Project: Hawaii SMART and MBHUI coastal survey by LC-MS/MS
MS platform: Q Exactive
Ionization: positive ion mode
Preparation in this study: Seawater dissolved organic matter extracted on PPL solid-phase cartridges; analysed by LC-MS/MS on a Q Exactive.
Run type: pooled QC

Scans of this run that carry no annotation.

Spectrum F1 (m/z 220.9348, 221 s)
- + (<4%): 88.0312 107.0605 119.0856 133.1009 159.0788 175.1119 179.1061
- ++ (4-15%): 108.0685 169.0634
- +++ (15-50%): 185.0824
- ++++ (>50%): 90.9771 186.0901

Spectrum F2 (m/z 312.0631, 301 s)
- + (<4%): 82.9453 111.9323 136.9458 223.1590 280.7882
- +++ (15-50%): 266.0804 284.0912
- ++++ (>50%): 312.0626

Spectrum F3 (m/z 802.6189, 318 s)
- ++ (4-15%): 167.0234 184.0737 313.1015 363.9594 715.5477
- +++ (15-50%): 417.2980 802.6132
- ++++ (>50%): 140.0682 681.5431

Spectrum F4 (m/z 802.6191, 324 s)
- + (<4%): 87.0644 761.9223
- ++ (4-15%): 91.9478 184.0741 377.3058 685.5358 740.6119
- +++ (15-50%): 417.2975 715.5506 802.6185
- ++++ (>50%): 140.0683 681.5431

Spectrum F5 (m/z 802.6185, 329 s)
- + (<4%): 86.0972 91.9541 95.0857 122.0579 399.2896 653.5461 699.5529 772.2018
- ++ (4-15%): 184.0735 377.3055 436.3792 685.5341 740.6101
- +++ (15-50%): 417.2979 715.5488 802.6198
- ++++ (>50%): 140.0683 681.5437

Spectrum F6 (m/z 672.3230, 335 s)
- + (<4%): 509.4935
- +++ (15-50%): 286.1076 314.1389
- ++++ (>50%): 268.0970

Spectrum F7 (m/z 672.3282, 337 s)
- + (<4%): 95.0858 509.4921
- +++ (15-50%): 286.1076 314.1389
- ++++ (>50%): 268.0970

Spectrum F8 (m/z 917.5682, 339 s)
- ++ (4-15%): 477.2676 479.2459 480.2540 537.2496 621.2698
- +++ (15-50%): 465.2287 521.2567 547.2318 551.2670 552.2733 606.2454 607.2546 885.5580 917.5797
- ++++ (>50%): 503.2437 565.2448 579.2591 639.2831

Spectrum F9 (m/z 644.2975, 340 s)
- +++ (15-50%): 286.1074 314.1387
- ++++ (>50%): 268.0969

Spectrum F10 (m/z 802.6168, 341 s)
- + (<4%): 86.0971 95.0862 98.0970 122.0579 433.2935 436.3794 653.5485 699.5533
- ++ (4-15%): 184.0733 377.3055 399.2883 685.5361 740.6151
- +++ (15-50%): 417.2975 715.5507 802.6178
- ++++ (>50%): 140.0683 681.5431

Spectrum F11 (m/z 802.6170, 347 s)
- + (<4%): 86.0969 95.0861 98.0966 114.0895 122.0580 146.9820 653.5453 699.5558
- ++ (4-15%): 377.3049 399.2868 685.5381 740.6161
- +++ (15-50%): 184.0736 417.2977 715.5500 802.6186
- ++++ (>50%): 140.0683 681.5431

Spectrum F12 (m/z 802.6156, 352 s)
- + (<4%): 81.0707 95.0860 122.0583 125.0003 236.1498 436.3835 699.5609
- ++ (4-15%): 86.0970 377.3058 399.2897 685.5317 740.6153
- +++ (15-50%): 184.0735 417.2979 715.5505 802.6196
- ++++ (>50%): 140.0683 681.5430
